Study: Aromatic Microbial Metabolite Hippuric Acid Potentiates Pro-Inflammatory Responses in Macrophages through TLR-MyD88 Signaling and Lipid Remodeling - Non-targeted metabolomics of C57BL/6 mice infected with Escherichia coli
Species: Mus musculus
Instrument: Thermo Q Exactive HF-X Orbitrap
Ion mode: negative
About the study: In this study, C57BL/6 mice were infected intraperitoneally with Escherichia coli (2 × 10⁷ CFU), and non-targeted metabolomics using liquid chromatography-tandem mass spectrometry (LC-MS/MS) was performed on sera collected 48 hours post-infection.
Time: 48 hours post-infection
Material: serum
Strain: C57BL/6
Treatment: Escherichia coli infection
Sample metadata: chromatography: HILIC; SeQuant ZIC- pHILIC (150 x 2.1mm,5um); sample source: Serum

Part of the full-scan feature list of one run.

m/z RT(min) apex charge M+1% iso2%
138.0197 12.18 3.1e6 - - -
196.9386 12.18 1.4e6 - - -
279.2331 12.18 3.4e5 - - -
143.1078 12.20 2.3e6 - - -
87.0452 12.21 1.3e6 - - -
87.7312 12.21 3.0e5 - - -
93.0346 12.23 4.0e6 - - -
96.9697 12.23 1.9e6 - - -
550.8311 12.23 9.1e5 - - -
350.9085 12.23 2.5e5 - - -
101.0608 12.25 1.8e6 - - -
176.9608 12.27 1.4e6 - - -
115.0764 12.29 1.9e6 - - -
327.8397 12.29 3.5e5 - - -
138.0196 12.31 3.3e6 - - -
91.0221 12.31 3.3e6 - - -
157.1233 12.31 2.1e6 - - -
121.0295 12.31 1.8e6 - - -
425.0399 12.31 2.6e5 - - -
549.8489 12.31 2.5e5 - - -
116.9285 12.33 1.2e6 - - -
320.0083 12.35 2.1e6 1 10 5
101.0608 12.35 1.7e6 - - -
240.0514 12.35 2.9e5 - - -
87.0451 12.37 1.3e6 - - -
116.9285 12.40 1.4e6 - - -
374.8665 12.40 9.3e5 - - -
352.8594 12.40 2.5e5 1 22 -
86.9747 12.42 3.0e6 1 2 -
234.9235 12.42 1.6e6 - - -
272.9924 12.42 7.6e5 - - -
256.8715 12.42 5.2e5 - - -
174.9378 12.42 3.1e5 - - -
275.8820 12.44 1.3e6 1 18 -
272.8876 12.44 5.7e5 - - -
196.8949 12.44 5.3e5 - - -
334.8490 12.44 3.9e5 - - -
276.8804 12.44 3.4e5 - - -
101.0607 12.48 1.7e6 - - -
350.9079 12.48 2.1e5 - - -
